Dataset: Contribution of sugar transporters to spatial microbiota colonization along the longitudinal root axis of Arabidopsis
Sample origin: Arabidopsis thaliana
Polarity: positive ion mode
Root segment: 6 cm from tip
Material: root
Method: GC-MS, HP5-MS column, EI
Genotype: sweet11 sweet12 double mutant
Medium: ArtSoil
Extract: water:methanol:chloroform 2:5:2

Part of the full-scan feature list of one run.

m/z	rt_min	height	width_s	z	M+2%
154.1	6.92	2.9e4	2	1	-
87.0	6.92	1.3e4	2	-	-
126.1	6.92	1.1e4	2	-	-
139.1	6.92	1.1e4	2	-	-
251.1	6.96	1.1e4	2	-	-
84.1	6.97	5.7e4	2	1	-
142.1	6.97	1.6e4	2	-	-
265.1	6.98	4.5e4	2	1	6
226.1	6.98	3.2e4	2	1	6
183.1	6.98	3.1e4	2	-	-
211.1	6.98	1.5e4	2	-	-
152.0	7.06	5.4e4	2	1	6
167.1	7.06	2.0e4	2	1	-
147.1	7.11	2.1e6	2	1	8
73.1	7.11	1.2e6	2	1	11
133.0	7.11	7.1e5	2	1	8
235.1	7.11	5.2e5	2	1	9
146.1	7.11	2.9e5	2	-	-
160.0	7.11	1.7e5	2	1	27
86.0	7.11	1.6e5	2	1	16
72.1	7.11	1.4e5	2	-	-
100.0	7.11	1.3e5	2	1	20
131.0	7.11	1.3e5	2	-	-
89.0	7.11	1.2e5	2	1	6
103.0	7.11	9.9e4	2	1	16
190.1	7.11	8.7e4	2	1	9
174.0	7.11	6.1e4	2	-	-
117.0	7.11	4.5e4	2	-	-
132.0	7.11	4.4e4	2	-	-
119.0	7.11	3.8e4	2	1	9
70.0	7.11	3.1e4	2	-	-
115.0	7.11	2.1e4	2	-	-
66.0	7.11	2.0e4	2	-	-
118.0	7.11	1.7e4	2	-	-
175.0	7.11	1.6e4	1	-	-
116.0	7.11	1.5e4	2	-	-
144.0	7.11	1.3e4	2	-	-
61.0	7.11	1.2e4	2	1	-
71.1	7.11	1.1e4	2	-	-
220.1	7.12	5.4e5	2	1	9
